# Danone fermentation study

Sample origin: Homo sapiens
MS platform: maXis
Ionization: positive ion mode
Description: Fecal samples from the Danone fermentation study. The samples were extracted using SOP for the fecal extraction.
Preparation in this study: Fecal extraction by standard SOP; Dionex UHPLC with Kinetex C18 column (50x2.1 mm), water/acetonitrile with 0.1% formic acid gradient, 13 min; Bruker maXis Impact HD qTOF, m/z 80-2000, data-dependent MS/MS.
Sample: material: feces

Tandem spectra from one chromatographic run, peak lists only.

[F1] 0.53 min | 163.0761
163.0756 [100%] / 137.9955 [5%] / 120.0785 [4%] / 117.0546 [4%] / 105.0336 [60%]

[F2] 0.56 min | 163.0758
163.0739 [100%] / 154.9475 [7%] / 146.1001 [7%] / 144.0421 [5%] / 140.0550 [8%] / 139.0649 [9%] / 132.0260 [9%] / 131.9759 [5%] / 120.0800 [9%] / 112.9914 [7%] / 106.0375 [9%] / 105.0344 [72%] / 98.0349 [10%] / 91.0557 [8%] / 85.0320 [8%] / 77.0378 [6%]

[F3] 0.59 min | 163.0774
163.0749 [100%] / 127.0775 [7%] / 118.9670 [5%] / 117.9819 [7%] / 117.0535 [6%] / 105.0683 [7%] / 105.0301 [40%] / 96.0138 [13%] / 78.0379 [5%] / 76.0161 [7%]

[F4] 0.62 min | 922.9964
791.0037 [21%] / 789.9860 [100%] / 789.8811 [12%] / 678.9818 [17%] / 677.9812 [86%] / 657.9673 [12%] / 566.9557 [20%] / 565.9613 [30%] / 545.9474 [15%] / 453.9457 [12%] / 433.9434 [12%] / 431.9465 [15%] / 411.9468 [12%] / 341.9337 [13%] / 319.9332 [18%] / 250.9108 [15%] / 247.9310 [19%] / 229.9252 [15%]

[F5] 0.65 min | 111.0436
111.0431 [100%] / 97.0088 [13%] / 96.0087 [17%] / 93.0681 [9%] / 87.0025 [16%]

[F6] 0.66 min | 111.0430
111.0435 [100%] / 108.0201 [3%] / 107.0128 [6%] / 106.0079 [3%] / 99.0156 [5%] / 98.0792 [4%] / 97.0084 [4%] / 96.0043 [4%] / 88.0209 [4%] / 87.0531 [3%] / 87.0063 [17%] / 79.0186 [4%]

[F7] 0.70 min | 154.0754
154.0743 [100%] / 134.0592 [5%] / 133.0634 [10%] / 131.0695 [5%] / 119.0404 [5%] / 114.0430 [27%] / 111.0786 [3%] / 111.0431 [5%] / 109.1056 [6%] / 107.0473 [5%] / 105.0340 [6%] / 95.0472 [3%] / 93.0314 [5%] / 81.0335 [5%] / 79.0527 [4%]

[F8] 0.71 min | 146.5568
137.0112 [68%] / 128.9484 [45%] / 128.0484 [60%] / 126.0946 [100%] / 112.9908 [40%] / 96.0327 [98%] / 85.0257 [40%] / 83.0482 [75%]

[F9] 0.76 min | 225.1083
225.1101 [100%] / 206.0909 [9%] / 198.1284 [10%] / 197.0127 [12%] / 179.0077 [10%] / 178.1209 [16%] / 173.0696 [10%] / 162.0636 [9%] / 162.0282 [11%] / 160.1072 [11%] / 149.1359 [10%] / 137.1107 [15%] / 123.0578 [13%] / 114.0442 [10%] / 107.0279 [9%] / 105.0696 [9%] / 105.0459 [10%] / 105.0006 [11%]

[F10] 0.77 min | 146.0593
146.0623 [100%] / 128.0473 [21%] / 127.0752 [23%] / 122.0199 [6%] / 118.0638 [6%] / 101.0799 [8%] / 100.1112 [17%] / 100.0766 [6%] / 86.0973 [7%] / 81.0701 [7%]

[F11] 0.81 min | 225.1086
225.1108 [100%] / 221.0291 [9%] / 203.0277 [9%] / 179.1263 [14%] / 178.1253 [8%] / 165.0929 [9%] / 161.1385 [11%] / 160.1104 [14%] / 153.0586 [8%] / 149.0577 [8%] / 139.0540 [11%] / 138.0912 [8%] / 131.9809 [9%] / 122.0605 [8%] / 109.1001 [8%] / 105.0687 [9%] / 99.0439 [13%] / 93.0711 [11%]

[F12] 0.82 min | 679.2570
572.5981 [3%] / 549.9243 [2%] / 396.9543 [3%] / 367.1401 [8%] / 366.1404 [29%] / 366.0598 [2%] / 365.1352 [100%] / 339.1102 [4%] / 338.1066 [14%] / 338.0627 [2%] / 337.1060 [53%] / 332.9240 [2%] / 221.1911 [2%] / 221.0956 [3%] / 211.0606 [2%] / 185.0767 [3%] / 143.0701 [5%] / 95.0499 [2%]

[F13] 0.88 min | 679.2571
494.1523 [2%] / 467.0089 [2%] / 464.5549 [2%] / 433.4535 [2%] / 367.1478 [3%] / 366.1405 [18%] / 365.1349 [100%] / 364.7019 [3%] / 339.1096 [4%] / 338.1109 [8%] / 337.2031 [2%] / 337.1054 [39%] / 221.0978 [2%] / 203.0933 [3%] / 201.9807 [2%] / 111.0431 [2%]

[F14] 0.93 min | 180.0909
180.0896 [100%] / 178.1594 [6%] / 178.1308 [7%] / 171.0873 [67%] / 164.0746 [10%] / 162.0820 [8%] / 161.0733 [7%] / 160.0715 [9%] / 156.0325 [13%] / 153.0491 [9%] / 150.0591 [12%] / 145.0151 [17%] / 143.1082 [21%] / 125.0970 [14%] / 118.0466 [21%] / 114.0436 [8%] / 100.0353 [6%] / 98.9818 [9%]

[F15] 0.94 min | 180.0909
180.0901 [81%] / 173.0453 [4%] / 171.1498 [3%] / 171.0862 [100%] / 162.0747 [5%] / 162.0418 [3%] / 152.0587 [3%] / 150.0666 [5%] / 149.0063 [3%] / 145.0183 [3%] / 144.1162 [3%] / 144.0616 [4%] / 143.1060 [5%] / 137.0156 [4%] / 126.1026 [4%] / 125.0987 [16%] / 124.0122 [5%] / 117.9786 [3%]

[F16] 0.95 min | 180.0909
180.0915 [78%] / 171.0864 [100%] / 163.0274 [3%] / 159.0876 [3%] / 157.1016 [3%] / 157.0581 [5%] / 152.9470 [3%] / 151.0746 [6%] / 144.0658 [4%] / 143.1016 [5%] / 141.0222 [4%] / 139.0519 [3%] / 127.0052 [4%] / 125.0958 [6%] / 122.0966 [3%] / 118.0488 [4%] / 105.0338 [3%] / 85.0665 [3%]

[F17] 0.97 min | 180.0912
180.0919 [82%] / 172.0772 [3%] / 171.0865 [100%] / 169.0608 [3%] / 162.8621 [4%] / 162.0784 [7%] / 159.0390 [9%] / 156.0855 [3%] / 145.0163 [6%] / 144.0646 [3%] / 143.1044 [10%] / 136.9323 [3%] / 127.0523 [11%] / 125.0954 [8%] / 118.0443 [10%] / 109.0423 [6%] / 105.0343 [3%] / 97.1069 [3%]

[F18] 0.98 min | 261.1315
261.1283 [100%] / 243.0347 [5%] / 242.1776 [6%] / 235.0862 [8%] / 217.0747 [19%] / 199.0642 [9%] / 183.1014 [7%] / 180.0918 [78%] / 179.0899 [4%] / 171.0847 [50%] / 144.1071 [5%] / 143.1061 [21%] / 143.0013 [4%] / 132.0884 [4%] / 125.0970 [7%] / 110.0721 [6%] / 101.0186 [4%] / 85.0650 [6%]

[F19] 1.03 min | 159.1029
159.1038 [11%] / 157.0346 [5%] / 154.9794 [3%] / 148.0266 [7%] / 142.0940 [3%] / 141.9579 [3%] / 141.0910 [100%] / 140.1074 [4%] / 135.9415 [4%] / 128.9512 [7%] / 127.0589 [10%] / 125.0041 [6%] / 123.0841 [3%] / 114.9705 [4%] / 97.9691 [4%] / 97.0656 [29%] / 96.9743 [7%] / 84.0809 [3%]

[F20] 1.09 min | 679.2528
535.0492 [5%] / 462.1806 [3%] / 448.0605 [3%] / 447.0767 [3%] / 417.9297 [5%] / 401.0876 [4%] / 372.6727 [3%] / 366.1407 [30%] / 365.1363 [100%] / 365.0925 [8%] / 364.0932 [3%] / 338.1041 [9%] / 337.1050 [54%] / 335.0529 [5%] / 279.1499 [5%] / 272.2238 [4%] / 129.0506 [4%] / 127.0425 [3%]

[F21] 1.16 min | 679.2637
579.4692 [4%] / 512.3568 [3%] / 442.4340 [3%] / 420.1201 [3%] / 366.1414 [24%] / 366.0943 [3%] / 365.2255 [3%] / 365.1363 [100%] / 365.0888 [5%] / 365.0073 [3%] / 364.2870 [3%] / 338.1097 [10%] / 337.1054 [43%] / 322.9752 [4%] / 279.3161 [4%] / 274.3176 [5%] / 242.9902 [4%] / 238.1368 [3%]

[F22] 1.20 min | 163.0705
149.0462 [14%] / 148.1188 [15%] / 143.9600 [13%] / 140.0408 [13%] / 139.9817 [7%] / 136.0723 [10%] / 136.0509 [9%] / 116.9606 [9%] / 105.0327 [100%]

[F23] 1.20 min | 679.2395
632.4207 [2%] / 574.0964 [2%] / 563.9357 [2%] / 549.0335 [2%] / 504.0212 [3%] / 367.1353 [4%] / 366.1400 [25%] / 365.1350 [100%] / 365.0448 [2%] / 338.1077 [12%] / 337.1048 [55%] / 291.0947 [2%] / 209.9723 [2%] / 183.0847 [3%] / 113.0606 [3%]

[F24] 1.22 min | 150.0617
150.0629 [35%] / 148.0307 [6%] / 131.9451 [5%] / 122.0633 [5%] / 122.0236 [5%] / 105.0337 [100%] / 99.0034 [9%] / 93.0214 [7%] / 77.0382 [6%]

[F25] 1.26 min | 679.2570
602.5504 [2%] / 549.5054 [2%] / 499.1394 [2%] / 479.0964 [3%] / 452.1071 [2%] / 425.3827 [2%] / 404.9987 [2%] / 392.1097 [2%] / 367.1458 [8%] / 366.1414 [20%] / 365.1362 [100%] / 365.0822 [2%] / 338.1069 [14%] / 337.1062 [54%] / 221.1030 [3%]

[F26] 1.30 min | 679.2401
437.8599 [2%] / 367.1386 [3%] / 366.1396 [17%] / 365.1896 [2%] / 365.1379 [100%] / 365.0601 [3%] / 338.1101 [9%] / 337.1035 [57%] / 331.1431 [3%] / 301.6788 [3%] / 203.0881 [2%] / 153.0540 [3%] / 148.9714 [3%] / 87.0443 [2%]

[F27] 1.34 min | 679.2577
636.0453 [2%] / 591.1544 [3%] / 549.0415 [2%] / 452.2883 [2%] / 367.1331 [4%] / 366.1423 [18%] / 365.1360 [100%] / 365.0632 [2%] / 358.0615 [3%] / 339.1116 [2%] / 338.1073 [16%] / 337.1060 [52%] / 253.1044 [3%]

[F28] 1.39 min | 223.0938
223.0924 [100%] / 215.0211 [14%] / 207.0640 [6%] / 205.1839 [7%] / 199.9969 [5%] / 197.0088 [9%] / 184.9669 [6%] / 182.9820 [7%] / 181.0339 [6%] / 180.1102 [6%] / 177.0559 [6%] / 174.0054 [8%] / 171.1165 [5%] / 160.0301 [7%] / 159.9693 [7%] / 154.9398 [6%] / 81.0723 [7%] / 77.0382 [7%]

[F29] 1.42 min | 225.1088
225.1109 [100%] / 213.9809 [7%] / 207.0974 [7%] / 205.0749 [6%] / 185.0155 [5%] / 168.0629 [7%] / 159.9716 [8%] / 151.0857 [5%] / 146.8552 [9%] / 143.9525 [5%] / 132.9707 [8%] / 125.0690 [8%] / 105.0292 [5%] / 95.0880 [8%]

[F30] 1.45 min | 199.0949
199.0961 [100%] / 194.9919 [8%] / 193.1283 [9%] / 181.0845 [15%] / 178.1432 [12%] / 176.9784 [14%] / 175.9198 [7%] / 174.9769 [14%] / 159.1480 [7%] / 155.1079 [14%] / 149.0689 [7%] / 128.1095 [7%] / 128.0682 [7%] / 114.0895 [8%] / 112.0297 [9%] / 111.0101 [7%] / 95.0482 [20%] / 77.0404 [7%]

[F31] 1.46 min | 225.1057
223.1343 [65%] / 212.0437 [77%] / 209.1100 [42%] / 207.1046 [49%] / 200.9611 [86%] / 195.0288 [42%] / 195.0061 [63%] / 169.1241 [74%] / 166.9961 [53%] / 159.9694 [42%] / 145.0511 [42%] / 132.0224 [93%] / 126.0563 [100%] / 120.0903 [67%] / 115.9788 [63%] / 111.0806 [49%] / 105.0318 [49%]

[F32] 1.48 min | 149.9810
149.9776 [100%] / 135.8208 [17%] / 134.9590 [10%] / 132.0023 [22%] / 129.0464 [12%] / 126.0485 [19%] / 118.9324 [11%] / 116.9845 [13%] / 108.9901 [11%] / 106.0368 [20%] / 105.0353 [89%] / 95.0834 [19%] / 95.0513 [17%]

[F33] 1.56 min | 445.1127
445.1091 [100%] / 337.1057 [36%] / 329.1738 [8%] / 315.0662 [9%] / 313.0683 [9%] / 303.6706 [10%] / 279.0837 [8%] / 265.1107 [8%] / 265.0578 [8%] / 243.0043 [9%] / 241.1151 [10%] / 234.0723 [14%] / 233.0804 [25%] / 209.0717 [9%] / 209.0444 [9%] / 192.0371 [9%] / 159.0659 [10%] / 132.1002 [17%]

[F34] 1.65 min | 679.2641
434.1752 [2%] / 407.0574 [2%] / 367.1394 [6%] / 366.1421 [25%] / 365.1364 [100%] / 365.0556 [3%] / 363.0172 [2%] / 361.0182 [2%] / 338.1084 [10%] / 337.1056 [46%] / 337.0364 [2%] / 290.9656 [2%] / 279.1605 [2%] / 169.0757 [2%] / 117.0534 [2%]

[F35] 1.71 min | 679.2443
672.5531 [3%] / 411.9307 [2%] / 407.0486 [4%] / 367.1451 [6%] / 366.1366 [12%] / 365.1918 [2%] / 365.1366 [100%] / 365.0779 [5%] / 363.3264 [3%] / 339.1087 [3%] / 338.1071 [13%] / 337.1044 [73%] / 337.0263 [3%] / 304.0094 [2%] / 199.1024 [3%] / 144.0759 [3%] / 143.0684 [3%] / 141.1581 [2%]

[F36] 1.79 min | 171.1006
171.0995 [100%] / 152.9576 [7%] / 147.0639 [11%] / 143.0614 [9%] / 142.0552 [6%] / 130.0065 [15%] / 127.0376 [7%] / 126.0320 [8%] / 125.0554 [5%] / 124.9806 [6%] / 111.0300 [11%] / 90.8924 [6%]

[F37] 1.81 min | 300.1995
300.1996 [7%] / 298.1328 [7%] / 284.1695 [10%] / 283.1753 [100%] / 283.0172 [7%] / 268.0802 [7%] / 224.0950 [8%] / 203.0717 [7%] / 177.1115 [18%] / 177.0244 [8%] / 153.0721 [9%] / 146.0688 [8%] / 143.1106 [7%] / 137.0612 [35%] / 134.0957 [9%] / 133.0854 [37%] / 119.0565 [9%] / 89.0589 [22%]

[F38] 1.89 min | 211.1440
211.1421 [56%] / 204.9659 [4%] / 195.1469 [7%] / 194.1358 [5%] / 193.1321 [43%] / 189.9762 [4%] / 187.0775 [4%] / 186.9608 [4%] / 183.0621 [4%] / 165.1436 [6%] / 165.0551 [4%] / 153.0512 [4%] / 150.0545 [3%] / 149.0605 [100%] / 125.0651 [5%] / 119.0873 [4%] / 105.0344 [24%] / 77.0391 [3%]

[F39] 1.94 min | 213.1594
213.1619 [100%] / 197.1639 [4%] / 196.1572 [5%] / 196.0929 [4%] / 195.1505 [22%] / 195.1070 [12%] / 194.0813 [4%] / 184.0191 [5%] / 181.1180 [4%] / 180.1344 [5%] / 177.1404 [10%] / 170.0512 [5%] / 138.0920 [4%] / 129.0550 [7%] / 108.8840 [5%] / 106.0381 [4%] / 105.0336 [5%] / 100.0820 [4%]

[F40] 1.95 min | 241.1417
223.1529 [49%] / 223.0991 [95%] / 220.0659 [52%] / 217.1284 [49%] / 214.0845 [75%] / 209.0902 [66%] / 199.9492 [62%] / 196.0391 [56%] / 193.1353 [51%] / 183.0606 [100%] / 181.0875 [52%] / 176.1869 [67%] / 164.0864 [54%] / 158.0903 [48%] / 154.0810 [57%] / 143.1093 [56%] / 128.0304 [46%] / 117.0552 [51%]

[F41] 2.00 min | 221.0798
221.0767 [100%] / 215.0185 [8%] / 209.0644 [6%] / 199.0215 [7%] / 198.0527 [8%] / 184.9790 [6%] / 163.0759 [5%] / 159.0357 [8%] / 157.9708 [7%] / 149.0382 [9%] / 136.1165 [8%] / 135.0452 [9%] / 108.0467 [6%]

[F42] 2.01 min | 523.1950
521.3428 [3%] / 507.4838 [3%] / 502.5369 [3%] / 460.1215 [4%] / 406.0954 [3%] / 342.0872 [3%] / 339.1069 [8%] / 338.1086 [15%] / 338.0671 [4%] / 337.1056 [100%] / 337.0056 [3%] / 326.6552 [4%] / 291.1195 [4%] / 279.1605 [3%] / 271.0902 [3%] / 261.1312 [4%] / 209.0809 [13%] / 179.0017 [5%]

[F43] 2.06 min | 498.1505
498.1469 [70%] / 453.1378 [5%] / 403.0919 [7%] / 347.1320 [5%] / 318.1251 [8%] / 317.1263 [8%] / 281.1008 [21%] / 259.0511 [9%] / 227.0887 [15%] / 219.0167 [8%] / 209.0769 [10%] / 186.0881 [12%] / 185.0799 [100%] / 178.0682 [6%] / 170.0541 [5%] / 153.0560 [9%] / 133.0484 [18%] / 115.0390 [16%]

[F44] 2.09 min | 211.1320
211.1309 [7%] / 195.1543 [6%] / 193.1169 [4%] / 193.0480 [8%] / 179.0004 [5%] / 178.1083 [5%] / 169.1264 [4%] / 151.1019 [5%] / 150.0519 [5%] / 149.0596 [100%] / 147.0738 [4%] / 139.0889 [6%] / 135.0838 [7%] / 111.0821 [4%] / 105.0341 [34%] / 99.0780 [4%] / 99.0450 [12%] / 95.0468 [5%]

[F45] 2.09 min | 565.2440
563.1255 [4%] / 554.5140 [2%] / 524.2442 [2%] / 491.1635 [2%] / 409.1311 [2%] / 365.1362 [5%] / 356.0469 [3%] / 338.1087 [2%] / 337.1070 [17%] / 309.1309 [2%] / 285.0700 [2%] / 253.1364 [2%] / 252.1299 [18%] / 251.1251 [100%] / 243.1260 [3%] / 243.0584 [3%] / 225.1094 [2%] / 189.0110 [2%]

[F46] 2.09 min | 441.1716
441.1741 [100%] / 415.1281 [6%] / 377.1707 [7%] / 360.1225 [12%] / 334.0997 [7%] / 330.1686 [6%] / 255.9964 [8%] / 253.0190 [11%] / 251.1239 [16%] / 236.9864 [6%] / 233.0779 [14%] / 215.0274 [7%] / 214.0159 [7%] / 181.0488 [14%] / 173.0131 [7%] / 163.0748 [6%] / 144.1766 [8%] / 133.0481 [9%]

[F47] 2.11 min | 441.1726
441.1736 [100%] / 426.1595 [5%] / 421.1006 [4%] / 355.0576 [4%] / 334.1023 [4%] / 324.1219 [5%] / 251.1189 [4%] / 245.0326 [4%] / 225.1128 [4%] / 218.0103 [4%] / 216.0262 [4%] / 215.1282 [5%] / 213.0860 [6%] / 204.0965 [5%] / 204.0762 [5%] / 192.9937 [5%] / 185.0420 [4%] / 163.0755 [6%]

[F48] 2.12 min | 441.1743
441.1757 [100%] / 432.2168 [5%] / 399.0703 [5%] / 384.2109 [5%] / 334.0999 [5%] / 327.0351 [5%] / 316.0649 [5%] / 315.1131 [6%] / 299.0577 [5%] / 270.0348 [5%] / 248.0696 [6%] / 245.0318 [5%] / 233.0761 [7%] / 229.0718 [5%] / 205.0859 [5%] / 167.0843 [5%] / 117.0512 [5%] / 113.0197 [10%]

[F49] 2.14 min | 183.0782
183.0788 [100%] / 181.0516 [19%] / 173.0396 [8%] / 165.0956 [8%] / 165.0151 [6%] / 164.0832 [6%] / 161.0618 [11%] / 160.9723 [6%] / 159.9693 [14%] / 158.9735 [7%] / 155.0719 [7%] / 141.9575 [14%] / 139.0873 [7%] / 137.1322 [6%] / 126.0483 [12%] / 121.0681 [6%] / 115.9757 [10%] / 109.0635 [8%]

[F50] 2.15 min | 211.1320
211.1328 [27%] / 193.1228 [5%] / 189.0473 [6%] / 185.0731 [5%] / 171.0558 [4%] / 169.1211 [13%] / 153.0924 [21%] / 151.1133 [7%] / 150.0663 [4%] / 149.0606 [100%] / 149.0215 [4%] / 146.0829 [4%] / 136.0258 [4%] / 133.1026 [6%] / 123.0542 [5%] / 105.0308 [16%] / 99.0434 [18%] / 95.0506 [13%]

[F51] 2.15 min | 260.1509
245.1435 [38%] / 240.9031 [36%] / 233.0658 [44%] / 232.0791 [36%] / 227.9948 [35%] / 225.1112 [34%] / 223.0800 [46%] / 222.0654 [62%] / 214.1421 [100%] / 207.1429 [50%] / 188.0835 [60%] / 187.0772 [35%] / 159.0004 [48%] / 147.0850 [41%] / 146.0434 [100%] / 138.0637 [43%] / 127.0125 [40%] / 120.0818 [50%]

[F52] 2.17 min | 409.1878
409.1925 [100%] / 392.1942 [8%] / 391.1957 [19%] / 337.2145 [4%] / 334.0921 [4%] / 303.0789 [4%] / 293.1123 [4%] / 279.1628 [5%] / 271.0771 [4%] / 240.0901 [4%] / 223.0908 [4%] / 208.0376 [4%] / 202.0629 [4%] / 191.0881 [4%] / 174.0240 [4%] / 167.1063 [5%] / 151.0655 [4%] / 149.0583 [4%]

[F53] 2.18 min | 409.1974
393.2033 [14%] / 393.1068 [14%] / 391.1950 [100%] / 391.1429 [16%] / 335.0471 [13%] / 276.1153 [18%] / 273.0917 [14%] / 269.1692 [17%] / 266.0042 [19%] / 261.1255 [16%] / 260.0809 [13%] / 232.0614 [22%] / 226.1225 [14%] / 219.0197 [13%] / 215.0043 [13%] / 153.1233 [12%] / 145.0980 [15%] / 131.0687 [12%]

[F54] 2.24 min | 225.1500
208.1490 [30%] / 207.1474 [100%] / 207.1008 [18%] / 200.9731 [17%] / 188.1469 [12%] / 181.0549 [12%] / 179.1574 [11%] / 168.9932 [11%] / 167.0808 [11%] / 160.0403 [17%] / 151.1135 [14%] / 151.0823 [22%] / 149.9910 [22%] / 147.1220 [11%] / 145.0897 [12%] / 123.0753 [12%] / 107.0545 [15%] / 95.0872 [23%]

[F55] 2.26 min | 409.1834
409.1868 [100%] / 407.2462 [9%] / 407.1939 [15%] / 407.1496 [7%] / 407.0701 [7%] / 391.1992 [9%] / 367.0079 [6%] / 361.6516 [6%] / 346.1620 [6%] / 336.1350 [7%] / 335.1845 [7%] / 328.0879 [6%] / 312.0817 [7%] / 284.1272 [6%] / 276.0922 [12%] / 237.1143 [7%] / 225.0772 [7%] / 104.1049 [6%]

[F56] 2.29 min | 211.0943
211.0958 [54%] / 200.9889 [7%] / 194.0892 [9%] / 193.0824 [20%] / 193.0573 [9%] / 182.9044 [6%] / 174.9845 [10%] / 165.0981 [7%] / 165.0492 [7%] / 154.0658 [6%] / 151.1096 [10%] / 150.0611 [8%] / 149.0608 [100%] / 132.0969 [7%] / 105.0337 [36%] / 99.0420 [7%] / 86.0974 [7%] / 84.9588 [8%]

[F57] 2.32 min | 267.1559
267.1577 [100%] / 263.0815 [4%] / 251.1541 [5%] / 250.1496 [4%] / 249.1433 [5%] / 249.1127 [8%] / 219.0996 [6%] / 219.0598 [4%] / 216.0334 [4%] / 209.1145 [6%] / 203.0629 [4%] / 162.1383 [6%] / 157.0670 [4%] / 146.0756 [5%] / 145.0477 [5%] / 125.0586 [5%] / 121.0977 [4%] / 117.0709 [7%]

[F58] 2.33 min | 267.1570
267.1576 [100%] / 250.1236 [15%] / 249.1064 [25%] / 219.1074 [11%] / 210.0980 [10%] / 209.1277 [12%] / 205.0863 [13%] / 203.0681 [15%] / 181.0890 [12%] / 173.0689 [17%] / 165.9965 [10%] / 161.0811 [14%] / 155.0507 [10%] / 152.1254 [10%] / 149.1166 [12%] / 134.0238 [15%] / 120.0809 [10%] / 108.0346 [10%]

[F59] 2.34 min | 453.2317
453.2292 [100%] / 451.2150 [29%] / 436.2136 [12%] / 435.2233 [47%] / 385.1154 [10%] / 355.1129 [8%] / 330.0550 [8%] / 297.0577 [8%] / 284.0659 [9%] / 282.1219 [9%] / 277.1489 [9%] / 274.0534 [12%] / 191.0905 [8%] / 166.0599 [10%] / 153.0195 [10%] / 130.0867 [8%] / 105.0308 [10%] / 84.0466 [8%]

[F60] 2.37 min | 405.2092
405.2079 [100%] / 403.1970 [8%] / 369.1794 [10%] / 347.1674 [47%] / 334.0985 [12%] / 303.0528 [8%] / 287.1124 [9%] / 280.1245 [7%] / 261.1095 [11%] / 260.0786 [7%] / 251.0481 [8%] / 238.0990 [8%] / 228.0767 [7%] / 227.0538 [11%] / 205.0780 [12%] / 200.0247 [7%] / 152.9835 [9%] / 148.0334 [7%]

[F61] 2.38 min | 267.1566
267.1568 [100%] / 260.0830 [3%] / 256.9357 [4%] / 249.1486 [3%] / 249.0676 [3%] / 244.0199 [3%] / 227.9378 [3%] / 221.1171 [4%] / 209.1140 [4%] / 175.0789 [3%] / 173.0745 [4%] / 165.0520 [5%] / 159.1095 [3%] / 129.0753 [3%] / 125.0641 [5%] / 121.1033 [3%] / 97.0635 [3%] / 89.0598 [3%]

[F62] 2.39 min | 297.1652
297.1683 [100%] / 295.1586 [18%] / 284.0024 [10%] / 279.1406 [11%] / 247.0898 [10%] / 233.1704 [10%] / 223.1474 [13%] / 222.0772 [12%] / 202.1153 [10%] / 201.0937 [15%] / 192.1376 [10%] / 184.0067 [10%] / 183.0686 [10%] / 168.0429 [10%] / 168.0030 [11%] / 156.0990 [12%] / 148.0809 [10%] / 102.0957 [11%]

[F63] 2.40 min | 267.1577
267.1570 [100%] / 265.1018 [4%] / 258.1101 [5%] / 255.9194 [5%] / 251.1409 [5%] / 250.1130 [8%] / 241.9173 [5%] / 232.1333 [5%] / 208.0984 [5%] / 195.1220 [4%] / 187.1578 [5%] / 149.0303 [5%] / 147.0988 [4%] / 146.0890 [6%] / 130.0874 [5%] / 121.0655 [7%] / 120.0536 [5%] / 83.0476 [5%]

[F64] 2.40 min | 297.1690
288.2427 [69%] / 280.1764 [46%] / 279.1678 [46%] / 277.0387 [51%] / 245.0540 [54%] / 233.1752 [47%] / 222.0851 [59%] / 215.0254 [43%] / 208.9862 [44%] / 167.0699 [50%] / 154.0922 [44%] / 149.1349 [87%] / 139.0168 [69%] / 133.0815 [56%] / 132.1147 [66%] / 131.0909 [53%] / 105.0349 [100%] / 99.9422 [70%]

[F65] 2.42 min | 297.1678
297.1670 [100%] / 295.0821 [16%] / 279.1709 [9%] / 275.1236 [7%] / 261.1586 [11%] / 251.1755 [9%] / 237.0912 [8%] / 215.0993 [10%] / 202.0845 [14%] / 193.1378 [12%] / 152.1091 [7%] / 149.0615 [10%] / 133.0486 [8%] / 100.0439 [8%] / 99.0828 [8%] / 97.0267 [7%] / 85.0613 [8%] / 81.0682 [8%]

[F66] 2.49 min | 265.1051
265.1029 [100%] / 256.0995 [6%] / 249.1185 [10%] / 248.1478 [5%] / 247.0648 [6%] / 220.0619 [6%] / 213.0458 [10%] / 208.1045 [15%] / 207.0984 [78%] / 205.1175 [5%] / 197.0163 [9%] / 195.0492 [12%] / 189.0887 [5%] / 178.9975 [5%] / 166.0956 [5%] / 135.9401 [7%] / 128.0596 [5%] / 105.0353 [7%]

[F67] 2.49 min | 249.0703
249.0737 [100%] / 231.1488 [6%] / 231.1188 [6%] / 221.1228 [8%] / 215.0693 [8%] / 215.0203 [10%] / 202.0838 [7%] / 189.1406 [8%] / 187.0582 [10%] / 163.0387 [8%] / 143.1077 [9%] / 136.0770 [8%] / 135.0836 [7%] / 125.0949 [10%] / 117.0260 [7%] / 111.0818 [7%] / 106.0391 [6%] / 84.9583 [8%]

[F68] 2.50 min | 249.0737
249.0717 [100%] / 234.0759 [8%] / 233.0921 [13%] / 231.1218 [10%] / 231.0995 [7%] / 231.0750 [11%] / 227.0913 [9%] / 215.1377 [10%] / 215.0150 [9%] / 197.1081 [9%] / 194.0422 [9%] / 191.0836 [9%] / 171.1022 [11%] / 167.1050 [7%] / 150.0413 [13%] / 143.1084 [11%] / 123.0810 [8%] / 95.0845 [7%]

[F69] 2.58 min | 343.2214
343.2232 [32%] / 341.1963 [4%] / 325.2157 [10%] / 325.0953 [6%] / 279.1701 [5%] / 255.1681 [13%] / 255.1292 [4%] / 251.1062 [4%] / 237.1650 [4%] / 199.0632 [4%] / 197.1065 [4%] / 182.0515 [8%] / 181.0493 [37%] / 180.0488 [4%] / 164.0761 [11%] / 163.0751 [100%] / 153.0549 [5%] / 105.0319 [12%]

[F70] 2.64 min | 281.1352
281.1340 [100%] / 270.0395 [12%] / 264.1584 [16%] / 262.1028 [11%] / 251.1264 [10%] / 249.0807 [11%] / 233.0673 [8%] / 212.9840 [10%] / 203.0655 [10%] / 188.9914 [9%] / 187.0750 [8%] / 143.0855 [14%] / 133.1015 [11%] / 123.0420 [12%] / 121.0284 [8%] / 111.0830 [11%] / 110.0595 [9%] / 88.0805 [11%]

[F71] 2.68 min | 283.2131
283.2124 [100%] / 265.1386 [5%] / 247.1342 [4%] / 238.1113 [3%] / 230.8408 [4%] / 207.1045 [3%] / 176.0823 [3%] / 172.1375 [3%] / 163.1123 [3%] / 156.0118 [8%] / 127.0691 [3%] / 127.0072 [3%] / 123.0814 [4%] / 123.0429 [6%] / 113.0900 [5%] / 112.0869 [66%] / 85.0642 [3%] / 81.0634 [3%]

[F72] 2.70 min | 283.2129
283.2130 [100%] / 263.1768 [8%] / 251.1275 [14%] / 225.1092 [10%] / 215.0225 [13%] / 203.1420 [20%] / 197.0087 [17%] / 189.0965 [7%] / 181.0855 [6%] / 179.0009 [8%] / 167.0658 [8%] / 163.1136 [10%] / 127.1105 [6%] / 123.0422 [33%] / 115.0742 [13%] / 113.0870 [6%] / 112.0867 [73%] / 80.0218 [20%]

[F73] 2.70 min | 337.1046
337.1054 [100%] / 335.1466 [1%] / 319.1661 [1%] / 314.1037 [5%] / 306.1025 [1%] / 305.0992 [11%] / 265.0870 [1%] / 249.1115 [2%] / 230.0750 [1%] / 219.1027 [2%] / 204.0775 [1%] / 202.0401 [1%] / 187.0787 [2%] / 174.0241 [1%] / 167.0719 [1%] / 159.0779 [1%] / 149.0638 [1%] / 105.0309 [1%]

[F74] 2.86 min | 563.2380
563.2377 [63%] / 561.2031 [17%] / 351.1776 [11%] / 338.1070 [28%] / 337.1075 [100%] / 320.1050 [17%] / 319.1094 [69%] / 301.0921 [11%] / 285.1288 [11%] / 267.1565 [28%] / 263.0824 [33%] / 261.1112 [10%] / 247.1014 [14%] / 245.0693 [39%] / 227.0593 [36%] / 215.1400 [16%] / 209.0484 [12%] / 181.0459 [10%]
